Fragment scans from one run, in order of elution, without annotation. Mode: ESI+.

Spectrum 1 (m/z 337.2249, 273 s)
337.2239 / 100
335.2090 / 49
249.1692 / 32
179.1223 / 22
123.0546 / 16
319.2171 / 15
233.1348 / 14
109.0362 / 13
119.0589 / 13
135.0560 / 12
95.0572 / 11
135.0931 / 10
205.1409 / 10
165.1056 / 10
107.0557 / 9
193.1036 / 9
177.1062 / 8
181.1395 / 8
111.0530 / 6
291.2161 / 6
133.0767 / 6
173.0733 / 5

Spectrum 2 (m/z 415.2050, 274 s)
119.0594 / 100
135.0558 / 15
107.0581 / 13
120.0630 / 11
91.0250 / 5

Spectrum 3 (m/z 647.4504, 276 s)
331.1776 / 100
337.2249 / 39
332.1812 / 27
335.2093 / 23
338.2286 / 6
336.2129 / 5

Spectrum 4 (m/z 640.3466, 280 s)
337.2635 / 100
338.2673 / 24
220.0203 / 11
331.1776 / 11
155.0843 / 8
277.2032 / 8
295.2150 / 7
333.1933 / 7
188.0721 / 6
173.0964 / 6
335.2098 / 5

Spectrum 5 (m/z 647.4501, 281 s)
335.2092 / 100
333.1933 / 23
336.2125 / 21
318.2895 / 9
337.2221 / 6
334.1965 / 4

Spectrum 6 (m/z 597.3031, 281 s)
337.2625 / 100
338.2668 / 25
154.9872 / 17
595.4122 / 9
263.2227 / 8
98.9561 / 8
335.0622 / 7
81.0393 / 5
95.0569 / 5
109.0739 / 5
335.2104 / 5
184.0550 / 5
595.3518 / 4
172.9993 / 4
261.0228 / 4
331.1775 / 4

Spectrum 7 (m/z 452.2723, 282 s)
311.2467 / 100
312.2504 / 24
280.2508 / 17
154.9884 / 10
237.2054 / 5
98.9564 / 5
281.2546 / 4

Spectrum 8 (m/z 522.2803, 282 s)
337.2636 / 100
184.0537 / 29
338.2661 / 28
229.1166 / 10
335.2082 / 8
161.1115 / 7
109.0730 / 7
481.2860 / 6
135.0915 / 5
519.3286 / 5
520.3287 / 5
133.0766 / 5
321.2307 / 4
107.0575 / 4
147.0947 / 4
95.0563 / 4
173.0011 / 4
350.2582 / 4

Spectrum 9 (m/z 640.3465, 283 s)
337.2638 / 100
188.0722 / 40
556.3015 / 35
338.2672 / 24
538.2901 / 16
152.0478 / 15
122.0341 / 12
557.3046 / 11
140.0468 / 10
220.0201 / 9
294.0619 / 8
206.0841 / 8
170.0601 / 6
539.2943 / 6
604.3235 / 6
586.3134 / 5
189.0755 / 4

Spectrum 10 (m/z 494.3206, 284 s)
184.0534 / 100
104.0793 / 24
494.3208 / 12
185.0575 / 6
124.9745 / 6
86.0661 / 5

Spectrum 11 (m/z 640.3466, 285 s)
337.2638 / 100
556.3010 / 39
188.0723 / 32
338.2672 / 23
538.2898 / 17
557.3043 / 12
140.0471 / 11
122.0345 / 9
220.0199 / 9
294.0617 / 7
206.0843 / 7
152.0476 / 6
170.0604 / 6
539.2941 / 6
586.3126 / 5

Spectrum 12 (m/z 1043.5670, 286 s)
337.2641 / 100
338.2670 / 26
522.2795 / 17
478.2885 / 16
263.2227 / 8
504.2684 / 7
523.2827 / 6
106.0222 / 5
417.2387 / 5
500.2681 / 5
566.2522 / 5
350.2591 / 4

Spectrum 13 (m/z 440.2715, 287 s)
299.2453 / 100
161.0851 / 71
184.0531 / 42
173.0846 / 37
140.0109 / 34
95.0571 / 28
341.2142 / 25
337.1953 / 19
394.2873 / 19
240.0816 / 19
300.2496 / 18
107.0585 / 18
198.0967 / 17
109.0740 / 16
213.1201 / 16
168.1543 / 15
162.0895 / 14
123.0904 / 12
319.1852 / 11
121.9971 / 11
342.2186 / 10
182.0340 / 10

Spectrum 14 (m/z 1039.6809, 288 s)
184.0535 / 100
520.3371 / 54
521.3395 / 16
1039.6798 / 8
185.0571 / 6

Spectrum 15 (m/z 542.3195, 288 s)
146.9586 / 100
337.2637 / 67
483.2441 / 59
184.0534 / 59
542.3190 / 24
484.2474 / 19
338.2673 / 17
86.0665 / 9
382.3224 / 8
359.2466 / 7
164.9708 / 5

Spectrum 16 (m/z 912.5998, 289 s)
542.3195 / 100
337.2638 / 61
478.2892 / 52
483.2439 / 49
543.3226 / 34
460.2775 / 17
146.9586 / 16
338.2679 / 13
479.2920 / 13
484.2491 / 11
538.3627 / 7
184.0542 / 7
544.3250 / 6
537.3578 / 5
500.2711 / 4

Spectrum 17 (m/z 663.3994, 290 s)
337.2639 / 100
663.3981 / 40
544.3011 / 39
208.0189 / 33
338.2672 / 24
110.0327 / 23
128.0458 / 19
604.3238 / 18
526.2905 / 18
545.3042 / 13
282.0611 / 10
268.0443 / 7
605.3277 / 6
188.0722 / 6
247.1501 / 5
527.2930 / 5
327.1210 / 5

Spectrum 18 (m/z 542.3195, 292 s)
483.2446 / 100
104.0794 / 39
484.2479 / 28
146.9587 / 21
542.3195 / 14
337.2644 / 13
184.0535 / 9
86.0668 / 6
485.2512 / 5

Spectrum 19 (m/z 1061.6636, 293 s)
542.3201 / 100
520.3376 / 48
104.0792 / 45
483.2443 / 38
543.3246 / 27
313.2628 / 18
521.3395 / 15
546.3557 / 14
184.0533 / 13
484.2485 / 9
1061.6654 / 9
544.3293 / 7
314.2651 / 5

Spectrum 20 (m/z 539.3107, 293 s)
483.2444 / 100
104.0796 / 37
484.2477 / 17
146.9592 / 12
337.2645 / 11
382.3242 / 8

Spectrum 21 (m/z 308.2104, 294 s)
164.0855 / 100
290.1988 / 13
165.0894 / 11
262.2027 / 7
138.1034 / 5
192.1193 / 4

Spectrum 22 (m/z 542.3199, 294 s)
483.2445 / 100
382.3232 / 59
184.0535 / 51
104.0793 / 47
484.2486 / 31
146.9586 / 21
337.2643 / 18
207.0345 / 18
542.3191 / 15
383.3282 / 13
127.0610 / 9
86.0667 / 9
338.2672 / 5
364.3135 / 5
380.3084 / 4

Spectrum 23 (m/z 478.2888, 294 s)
337.2644 / 100
338.2677 / 24
306.2687 / 15
123.0889 / 8
313.2629 / 6
95.0567 / 6
81.0402 / 6
109.0737 / 5
296.2852 / 5
121.0759 / 5
245.2120 / 5
184.0554 / 5
135.0915 / 5
154.9890 / 5
263.2237 / 4
105.0415 / 4
339.2699 / 4

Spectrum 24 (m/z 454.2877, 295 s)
313.2627 / 100
314.2658 / 21
95.0566 / 13
109.0732 / 12
175.1028 / 9
369.1906 / 8
123.0895 / 7
335.1786 / 7
145.0777 / 6
184.0570 / 6
257.2311 / 6
135.0551 / 5
451.3545 / 5
307.2149 / 5
93.0416 / 5
282.2647 / 5
351.1748 / 5
451.2786 / 4
79.0256 / 4

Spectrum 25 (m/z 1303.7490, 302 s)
337.2637 / 100
263.2229 / 78
417.2333 / 72
154.9880 / 41
338.2675 / 21
245.2109 / 20
418.2364 / 16
264.2260 / 14
172.9999 / 13
435.2441 / 6
246.2139 / 4

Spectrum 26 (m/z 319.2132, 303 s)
179.1224 / 100
123.0545 / 42
265.1648 / 24
135.0560 / 18
319.2142 / 17
109.0375 / 8
180.1256 / 6
149.0741 / 5

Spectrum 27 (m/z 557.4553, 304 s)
557.4551 / 100
119.0600 / 11
161.1097 / 10
175.1270 / 10
521.4330 / 9
95.0565 / 8
105.0424 / 8
539.4430 / 8
317.2370 / 6
133.0764 / 6
145.0782 / 6
147.0942 / 5
173.1129 / 5
187.1296 / 5
201.1452 / 5
189.1444 / 5
137.1083 / 5
81.0390 / 5
331.2532 / 5
303.2195 / 5
109.0749 / 5
131.0609 / 5

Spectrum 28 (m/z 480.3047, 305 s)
339.2798 / 100
340.2825 / 21
140.0447 / 17
308.2818 / 13
461.2003 / 10
337.2607 / 9
154.9872 / 6
341.2865 / 5
121.0754 / 4
265.2356 / 4
377.1953 / 4

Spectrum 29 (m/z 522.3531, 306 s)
184.0535 / 100
433.2867 / 33
104.0793 / 23
522.3527 / 16
434.2898 / 9
520.3574 / 7
185.0567 / 6
124.9743 / 6
504.3417 / 5
417.2905 / 5

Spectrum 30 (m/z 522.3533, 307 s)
184.0535 / 100
104.0794 / 25
433.2864 / 20
522.3527 / 13
185.0566 / 6
124.9749 / 6
86.0665 / 5
434.2894 / 5
520.3506 / 4

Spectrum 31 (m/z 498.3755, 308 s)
236.1336 / 100
498.3752 / 77
495.3918 / 18
480.3642 / 18
237.1370 / 11
496.3938 / 11
337.2648 / 10
154.9877 / 7
144.0787 / 7
338.2665 / 5
481.3701 / 5
98.9551 / 4

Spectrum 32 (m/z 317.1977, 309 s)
317.1974 / 100
179.1230 / 56
123.0544 / 35
265.1674 / 12
135.0558 / 9
109.0380 / 9
193.1396 / 3
147.0927 / 3
315.1840 / 3
95.0564 / 2
81.0390 / 2
122.0472 / 2

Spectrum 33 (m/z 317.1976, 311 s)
317.1972 / 100
179.1225 / 22
123.0548 / 13
265.1656 / 6
135.0546 / 3
149.0711 / 3
121.0749 / 3
159.0947 / 2
95.0589 / 2
177.1082 / 2
97.0357 / 2
161.1086 / 2
69.0364 / 2
109.0373 / 2
137.0715 / 2
147.0942 / 2
109.0747 / 2
81.0387 / 2
107.0599 / 2
157.0750 / 2
91.0240 / 1
135.0928 / 1

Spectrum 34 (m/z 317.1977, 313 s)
317.1970 / 100
179.1235 / 33
123.0541 / 17
265.1657 / 9
109.0387 / 6
135.0555 / 6
177.1043 / 4
119.0579 / 4
105.0412 / 4
93.0405 / 3
95.0588 / 3
149.0728 / 3
111.0540 / 3
109.0731 / 3
133.0733 / 3
147.0904 / 2
121.0750 / 2
282.2627 / 2
183.0977 / 2
135.0911 / 2
145.0774 / 2
166.1142 / 2

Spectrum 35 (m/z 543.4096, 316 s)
310.2618 / 100
163.0859 / 58
198.1052 / 38
145.0735 / 31
381.3026 / 21
216.1170 / 21
311.2644 / 19
159.0537 / 15
131.0567 / 13
127.0609 / 12
282.2658 / 9
143.0575 / 9
173.0710 / 9
234.1287 / 9
214.1006 / 8
507.3879 / 6
161.0710 / 6
382.3044 / 6
541.3818 / 6
76.0449 / 5
199.1070 / 5
136.0505 / 5

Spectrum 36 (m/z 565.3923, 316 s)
565.3917 / 100
563.3690 / 30
128.0820 / 17
462.3256 / 6
550.3253 / 5
535.3807 / 5
533.3045 / 4
238.1009 / 3
221.0732 / 3
547.3866 / 3
536.3835 / 3
551.3263 / 2
562.3472 / 2
335.2091 / 2
545.3533 / 2
187.0538 / 1
375.3003 / 1
379.2267 / 1
337.2639 / 1
349.2289 / 1
129.0837 / 1
243.1234 / 1

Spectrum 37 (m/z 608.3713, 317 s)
272.0906 / 100
317.1971 / 71
192.1189 / 66
608.3696 / 33
174.1065 / 23
273.0948 / 13
318.2016 / 10
323.0447 / 10
277.2021 / 9
193.1218 / 7
590.3625 / 6
319.2137 / 6
175.1106 / 6
148.0885 / 4
605.3796 / 4

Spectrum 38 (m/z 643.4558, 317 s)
349.2262 / 100
351.2406 / 63
350.2292 / 20
317.1967 / 19
352.2444 / 10
319.2149 / 8
318.2031 / 5
333.1928 / 5
641.4016 / 4

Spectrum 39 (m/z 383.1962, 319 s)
383.1955 / 100
327.1310 / 22
267.1055 / 11
281.1220 / 8
328.1335 / 4
282.1243 / 2
253.0529 / 2
225.0563 / 1
236.1427 / 1
285.1158 / 1
211.0426 / 1
271.0650 / 1
107.0587 / 1
95.0577 / 1
207.0448 / 1

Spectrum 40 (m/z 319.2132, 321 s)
319.2135 / 100
179.1224 / 47
123.0547 / 28
265.1666 / 21
317.1957 / 11
109.0374 / 8
135.0558 / 5
180.1284 / 5
119.0587 / 4
95.0564 / 3
165.1082 / 3
177.1052 / 3
145.0785 / 3
279.1853 / 3
105.0432 / 2
131.0634 / 2
303.2155 / 2
121.0755 / 2
110.0432 / 2
122.0464 / 2
187.1261 / 2
149.0719 / 2

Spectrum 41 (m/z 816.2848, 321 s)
309.0641 / 100
310.0673 / 19
399.1152 / 18
291.0531 / 13
91.0252 / 6
321.0652 / 6
813.5105 / 6
319.2144 / 5
812.5069 / 5
184.0553 / 5
400.1182 / 5

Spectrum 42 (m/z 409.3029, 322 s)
409.3022 / 100
145.0778 / 93
197.1136 / 86
391.2926 / 86
157.0784 / 78
267.1595 / 77
195.0990 / 77
185.1127 / 74
237.1477 / 73
363.2962 / 71
143.0614 / 68
183.0978 / 63
131.0614 / 62
235.1320 / 58
211.1307 / 56
173.0753 / 55
171.0963 / 55
169.0801 / 52
209.1153 / 50
223.1307 / 49
181.0812 / 48
199.1295 / 45

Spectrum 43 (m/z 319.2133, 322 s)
319.2132 / 100
179.1230 / 82
123.0546 / 53
265.1651 / 36
135.0555 / 23
177.1057 / 18
109.0364 / 10
149.0727 / 8
317.1989 / 7
161.0744 / 7
95.0572 / 7
109.0746 / 7
180.1253 / 6
191.1249 / 6
107.0578 / 6
105.0425 / 6
145.0787 / 5
173.1116 / 5
119.0604 / 5
133.0769 / 5
266.1717 / 5
93.0399 / 4

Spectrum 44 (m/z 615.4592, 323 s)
319.2133 / 100
320.2166 / 20
317.1977 / 10
613.3707 / 8

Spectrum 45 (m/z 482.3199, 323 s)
341.2952 / 100
143.0467 / 25
342.2969 / 24
172.1111 / 22
480.3615 / 19
310.2987 / 12
479.2753 / 11
307.2167 / 10
277.2017 / 9
295.2134 / 7
109.0735 / 7
465.2945 / 6
93.0407 / 5
135.0911 / 5
447.2770 / 5
121.0742 / 4
119.0586 / 4
338.2707 / 4
95.0565 / 4
343.2987 / 4
235.1529 / 4

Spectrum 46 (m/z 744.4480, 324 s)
249.1333 / 100
585.4144 / 71
603.4251 / 39
267.1458 / 27
586.4175 / 27
337.2637 / 26
323.1741 / 24
137.0358 / 22
250.1373 / 17
604.4284 / 16
221.1361 / 12
449.2961 / 8
184.0533 / 7
338.2666 / 7
600.5050 / 6
203.1251 / 6
587.4213 / 6
744.4573 / 5
213.1104 / 5
231.1222 / 5
268.1486 / 5
324.1769 / 4

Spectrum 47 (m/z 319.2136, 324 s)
179.1233 / 100
123.0553 / 55
265.1651 / 33
135.0568 / 19
319.2106 / 18
109.0372 / 15
235.1529 / 13
119.0579 / 7
177.1109 / 6
107.0563 / 6
125.0715 / 5
145.0775 / 5
180.1279 / 5
137.0720 / 5
161.1127 / 5
303.2198 / 4
93.0408 / 4
159.0934 / 4

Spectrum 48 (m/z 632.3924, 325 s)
491.3693 / 100
492.3730 / 36
109.0740 / 14
155.0842 / 10
493.3770 / 7
263.2237 / 5
337.2639 / 4
173.0970 / 4
200.1453 / 4

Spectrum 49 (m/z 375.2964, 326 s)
375.2967 / 100
250.1556 / 75
249.1483 / 74
235.1322 / 57
251.1634 / 44
209.1144 / 34
157.0791 / 32
223.1313 / 30
195.0977 / 26
211.1300 / 17
236.1380 / 17
234.1242 / 16
208.1064 / 15
207.0992 / 13
222.1226 / 12
210.1196 / 11
197.1128 / 11
69.0378 / 11
221.1149 / 11
196.1029 / 10
183.0962 / 8
193.0824 / 8

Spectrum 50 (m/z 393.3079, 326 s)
249.1485 / 100
375.2959 / 81
250.1552 / 80
251.1631 / 52
157.0790 / 51
235.1316 / 51
209.1141 / 40
223.1302 / 35
195.0975 / 35
376.3007 / 24
234.1241 / 19
208.1057 / 19
211.1301 / 19
207.0990 / 18
221.1155 / 18
236.1375 / 17
197.1135 / 15
222.1226 / 12
69.0376 / 12
175.0913 / 11
83.0555 / 11
181.0809 / 10

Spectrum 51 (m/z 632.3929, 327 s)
491.3705 / 100
492.3703 / 32
319.2127 / 25
335.2089 / 22
204.1051 / 19
109.0747 / 17
630.4306 / 12
337.2621 / 11
198.1303 / 10
155.0839 / 9
200.1453 / 9
629.3998 / 8
173.0988 / 8
320.2189 / 7
184.0550 / 7
493.3754 / 7
317.1978 / 6
263.2229 / 6
178.1020 / 6
531.3560 / 6
95.0575 / 5
205.1066 / 4

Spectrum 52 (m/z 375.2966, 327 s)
375.2965 / 100
250.1550 / 100
249.1475 / 85
235.1323 / 78
236.1400 / 60
209.1145 / 59
157.0796 / 46
251.1657 / 44
223.1323 / 34
221.1161 / 30
195.0970 / 29
210.1199 / 26
208.1027 / 24
69.0365 / 23
248.1382 / 22
185.1114 / 19
207.1002 / 18
234.1183 / 18
222.1189 / 18
83.0553 / 15
197.1123 / 14
129.0446 / 13

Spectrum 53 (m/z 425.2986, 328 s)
235.1333 / 100
301.1651 / 87
283.1558 / 80
425.2972 / 76
300.1599 / 71
265.1446 / 67
253.1433 / 55
255.1575 / 51
281.1399 / 50
145.0793 / 46
195.0970 / 44
237.1454 / 43
83.0556 / 40
157.0782 / 39
181.0802 / 39
221.1118 / 39
69.0373 / 36
209.1155 / 36
407.2898 / 36
173.0758 / 35
197.1131 / 34
284.1588 / 34

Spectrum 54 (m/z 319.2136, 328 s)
179.1228 / 100
123.0549 / 53
164.0854 / 41
265.1643 / 29
135.0550 / 22
319.2137 / 17
193.1046 / 11
95.0559 / 9
180.1271 / 9
79.0245 / 8
109.0386 / 7
107.0579 / 7
121.0756 / 6
161.1104 / 6
161.0718 / 5
303.2270 / 5
290.1968 / 5
192.1185 / 5
133.0790 / 5
137.0713 / 5
105.0435 / 5
143.0629 / 4

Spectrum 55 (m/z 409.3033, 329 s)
409.3032 / 100
145.0772 / 97
131.0607 / 87
183.0959 / 85
391.2927 / 85
363.2948 / 75
237.1469 / 74
197.1137 / 71
157.0789 / 70
185.1129 / 65
209.1151 / 59
143.0614 / 56
223.1314 / 55
238.1534 / 54
195.0978 / 53
169.0793 / 52
267.1605 / 50
159.0946 / 50
235.1322 / 49
247.1329 / 48
199.1289 / 46
381.3065 / 45

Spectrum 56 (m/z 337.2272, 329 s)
193.1033 / 100
319.2150 / 12
194.1068 / 11
291.2191 / 6
107.0581 / 4

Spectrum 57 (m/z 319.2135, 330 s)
179.1232 / 100
123.0542 / 54
265.1640 / 30
135.0563 / 25
193.1031 / 21
109.0381 / 17
185.1100 / 9
319.2117 / 8
131.0614 / 8
145.0774 / 8
180.1271 / 7
133.0786 / 7
137.0717 / 7
143.0634 / 7
225.1481 / 7
149.1085 / 6
159.0920 / 6
161.0753 / 6
187.1259 / 6
177.1075 / 6
95.0574 / 6
147.0925 / 6

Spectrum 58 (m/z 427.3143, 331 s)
425.2999 / 100
173.0752 / 87
145.0778 / 79
147.0943 / 74
391.2907 / 67
133.0765 / 62
409.3022 / 62
267.1607 / 56
157.0788 / 53
159.0948 / 52
185.1135 / 51
197.1137 / 50
223.1313 / 50
183.0961 / 49
215.1255 / 48
105.0419 / 46
239.1646 / 45
363.2955 / 42
131.0602 / 41
107.0578 / 40
171.0963 / 39
239.1282 / 39

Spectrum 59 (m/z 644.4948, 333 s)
335.2073 / 100
133.0607 / 84
277.2042 / 71
177.0906 / 65
89.0298 / 52
295.2159 / 46
642.3983 / 38
641.3874 / 37
543.3602 / 35
371.1731 / 34
629.4398 / 32
345.2286 / 28
641.4711 / 28
347.2105 / 28
319.2169 / 27
208.1156 / 26
627.4668 / 25
336.2108 / 24
169.1759 / 23
331.1766 / 23
147.0935 / 22
353.2193 / 21

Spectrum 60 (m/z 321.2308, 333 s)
179.1227 / 100
123.0552 / 58
321.2297 / 52
265.1656 / 35
305.0338 / 20
277.0377 / 20
135.0572 / 16
109.0374 / 10
107.0578 / 8
93.0414 / 7
165.1066 / 7
133.0752 / 6
319.2143 / 5
95.0573 / 5
121.0734 / 5
177.1067 / 5
81.0410 / 5
79.0232 / 4
135.0907 / 4
205.1398 / 4

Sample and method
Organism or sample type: Collybia cirrhata
MS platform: impact HD
Material: mushroom fruiting body tissue
Extract: methanol
Setting: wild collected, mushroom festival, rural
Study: Mount Pisgah Mushrooms 2019 Samples
